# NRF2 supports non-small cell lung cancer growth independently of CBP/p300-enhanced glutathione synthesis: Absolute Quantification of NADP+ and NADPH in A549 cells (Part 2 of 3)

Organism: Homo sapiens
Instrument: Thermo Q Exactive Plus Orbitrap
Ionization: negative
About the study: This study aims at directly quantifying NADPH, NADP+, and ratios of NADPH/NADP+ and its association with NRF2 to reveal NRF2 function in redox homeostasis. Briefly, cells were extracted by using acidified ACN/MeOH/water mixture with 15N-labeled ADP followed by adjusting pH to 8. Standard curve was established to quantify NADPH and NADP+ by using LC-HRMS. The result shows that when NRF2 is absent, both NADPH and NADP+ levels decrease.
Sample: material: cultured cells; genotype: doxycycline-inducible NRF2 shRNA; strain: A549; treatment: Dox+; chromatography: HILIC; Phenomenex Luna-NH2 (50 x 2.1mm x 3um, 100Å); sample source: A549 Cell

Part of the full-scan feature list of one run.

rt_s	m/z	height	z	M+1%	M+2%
564	172.951	7.9e4	-	-	-
565	143.021	3.1e5	-	-	-
566	132.982	4.4e5	-	-	-
566	76.970	2.7e5	-	-	-
567	154.941	1.1e5	-	-	-
567	154.956	6.4e4	-	-	-
567	60.017	1.9e6	-	-	-
568	156.944	1.0e6	-	-	-
568	132.982	4.4e5	-	-	-
568	154.942	1.2e5	-	-	-
570	142.020	1.6e6	-	-	-
570	155.947	1.4e6	-	-	-
570	175.043	9.7e5	-	-	-
570	156.944	9.1e5	-	-	-
571	142.020	1.6e6	-	-	-
571	141.012	3.0e5	-	-	-
572	60.017	1.9e6	1	3	-
572	155.947	1.4e6	-	-	-
572	61.988	9.7e5	-	-	-
572	89.025	2.4e5	-	-	-
573	127.002	1.6e6	-	-	-
573	142.020	1.6e6	-	-	-
573	156.944	1.1e6	-	-	-
573	61.988	9.6e5	-	-	-
573	73.030	4.1e5	-	-	-
573	141.012	2.9e5	-	-	-
573	83.025	2.2e5	-	-	-
574	175.043	9.9e5	-	-	-
574	76.970	3.0e5	-	-	-
574	172.950	8.5e4	-	-	-
574	155.947	1.5e6	-	-	-
576	155.947	1.6e6	-	-	-
576	154.942	1.0e5	-	-	-
577	60.017	1.9e6	-	-	-
578	61.988	9.8e5	-	-	-
578	76.970	3.1e5	-	-	-
579	156.944	1.0e6	-	-	-
580	155.947	1.6e6	-	-	-
580	175.043	1.1e6	-	-	-
580	99.007	2.0e5	-	-	-
580	365.054	1.6e5	-	-	-
580	116.929	2.0e5	-	-	-
580	61.021	7.4e4	-	-	-
580	142.020	1.6e6	-	-	-
581	127.002	1.7e6	-	-	-
582	156.944	9.4e5	-	-	-
583	172.966	6.7e4	-	-	-
583	117.020	6.6e4	-	-	-
584	61.988	1.0e6	-	-	-
584	99.007	2.3e5	-	-	-
585	172.951	9.1e4	-	-	-
585	142.020	1.6e6	1	19	-
585	94.981	1.1e6	-	-	-
585	175.043	1.0e6	-	-	-
585	73.030	4.2e5	-	-	-
585	141.012	3.2e5	-	-	-
585	76.970	3.1e5	-	-	-
585	82.954	1.9e5	-	-	-
585	155.947	1.6e6	-	-	-
586	60.017	1.8e6	-	-	-
587	127.002	1.6e6	-	-	-
588	142.020	1.6e6	-	-	-
588	175.043	1.1e6	-	-	-
588	156.944	1.1e6	-	-	-
588	132.982	4.1e5	-	-	-
588	83.025	2.1e5	-	-	-
589	73.030	4.1e5	-	-	-
589	154.942	1.2e5	-	-	-
590	142.020	1.4e6	-	-	-
590	132.982	4.5e5	-	-	-
590	154.956	7.8e4	-	-	-
591	141.012	2.9e5	-	-	-
591	155.947	1.6e6	-	-	-
591	156.944	1.0e6	-	-	-
592	374.992	1.2e6	-	-	-
592	175.043	9.6e5	-	-	-
592	172.966	7.3e4	-	-	-
593	132.982	4.4e5	-	-	-
593	172.951	8.1e4	-	-	-
593	172.952	7.6e4	-	-	-
593	216.986	7.0e4	-	-	-
593	156.944	9.4e5	-	-	-
594	132.982	4.4e5	-	-	-
594	61.988	1.1e6	-	-	-
594	99.007	2.1e5	-	-	-
594	142.020	1.6e6	-	-	-
594	175.043	1.0e6	-	-	-
594	82.954	2.1e5	-	-	-
595	60.017	1.9e6	1	3	-
595	73.030	3.9e5	-	-	-
595	141.012	3.3e5	-	-	-
595	154.954	1.2e5	-	-	-
596	127.002	1.6e6	-	-	-
596	61.988	9.7e5	-	-	-
596	117.020	7.0e4	-	-	-
596	172.966	6.5e4	-	-	-
599	155.947	1.6e6	-	-	-
599	156.944	1.0e6	-	-	-
599	175.043	1.0e6	-	-	-
599	132.982	4.4e5	1	3	-
599	456.996	3.5e5	-	-	-
599	61.988	1.0e6	-	-	-
599	73.030	4.3e5	-	-	-
599	116.929	2.5e5	-	-	-
599	82.954	2.2e5	-	-	-
599	172.952	9.0e4	-	-	-
599	172.966	9.0e4	-	-	-
601	76.970	3.2e5	-	-	-
601	127.002	1.5e6	-	-	-
601	83.025	2.2e5	-	-	-
601	172.952	6.8e4	-	-	-
602	76.970	3.1e5	-	-	-
604	155.947	1.4e6	-	-	-
604	142.020	1.6e6	-	-	-
604	156.944	9.4e5	-	-	-
605	175.043	9.8e5	-	-	-
605	61.021	7.0e4	-	-	-
606	143.021	2.9e5	-	-	-
606	172.952	8.9e4	-	-	-
608	76.970	2.9e5	-	-	-
608	99.007	2.2e5	-	-	-
609	68.996	1.1e5	-	-	-
609	132.982	4.4e5	-	-	-
610	73.030	4.2e5	-	-	-
610	127.002	1.5e6	-	-	-
610	94.981	1.1e6	-	-	-
610	99.007	2.2e5	-	-	-
611	155.947	1.5e6	-	-	-
611	175.043	9.7e5	-	-	-
611	61.988	9.8e5	-	-	-
611	116.929	2.1e5	-	-	-
612	156.944	1.0e6	-	-	-
612	141.012	2.9e5	1	9	-
613	60.017	1.8e6	-	-	-
613	127.002	1.6e6	-	-	-
613	141.012	2.8e5	1	9	-
613	155.947	1.6e6	-	-	-
613	156.944	1.0e6	-	-	-
614	142.020	1.6e6	1	19	-
614	73.030	4.3e5	-	-	-
614	76.970	3.2e5	-	-	-
614	172.966	6.6e4	-	-	-
616	68.996	1.2e5	-	-	-
617	142.020	1.6e6	-	-	-
617	175.043	1.0e6	-	-	-
617	155.947	1.5e6	-	-	-
617	141.012	2.8e5	-	-	-
618	143.021	3.2e5	-	-	-
619	132.982	4.4e5	-	-	-
619	116.929	2.1e5	-	-	-
619	172.950	8.0e4	-	-	-
619	61.988	1.0e6	-	-	-
619	99.007	2.1e5	-	-	-
619	82.954	1.7e5	-	-	-
620	156.944	9.5e5	-	-	-
621	99.007	2.0e5	-	-	-
622	99.007	2.1e5	-	-	-
623	141.012	3.1e5	-	-	-
624	175.043	9.7e5	-	-	-
624	68.996	1.2e5	-	-	-
625	155.947	1.6e6	-	-	-
625	156.944	1.1e6	-	-	-
625	132.982	4.6e5	-	-	-
625	143.021	3.2e5	-	-	-
627	127.002	1.6e6	-	-	-
627	154.941	1.2e5	-	-	-
628	132.982	4.4e5	-	-	-
628	76.970	3.1e5	-	-	-
629	156.944	1.0e6	-	-	-
630	142.020	1.6e6	-	-	-
630	155.947	1.5e6	-	-	-
630	94.981	1.1e6	-	-	-
630	175.043	9.7e5	-	-	-
630	99.007	2.2e5	-	-	-
630	172.951	8.0e4	-	-	-
630	172.952	7.8e4	-	-	-
631	61.988	1.0e6	-	-	-
631	76.970	3.0e5	-	-	-
631	175.043	9.9e5	-	-	-
631	127.002	1.6e6	-	-	-
633	141.012	2.9e5	-	-	-
634	73.030	4.3e5	-	-	-
634	68.996	1.2e5	-	-	-
634	156.944	9.5e5	-	-	-
634	132.982	4.5e5	-	-	-
635	89.025	2.2e5	-	-	-
635	73.030	4.1e5	-	-	-
636	99.007	2.2e5	-	-	-
636	172.966	7.4e4	-	-	-
637	155.947	1.4e6	-	-	-
637	76.970	2.9e5	-	-	-
637	172.952	7.1e4	-	-	-
637	60.020	6.5e4	-	-	-
637	61.021	6.6e4	-	-	-
638	94.981	1.0e6	-	-	-
638	143.021	3.0e5	-	-	-
638	141.012	2.8e5	-	-	-
639	73.030	4.5e5	-	-	-
639	61.988	9.8e5	-	-	-
639	155.002	4.0e5	-	-	-
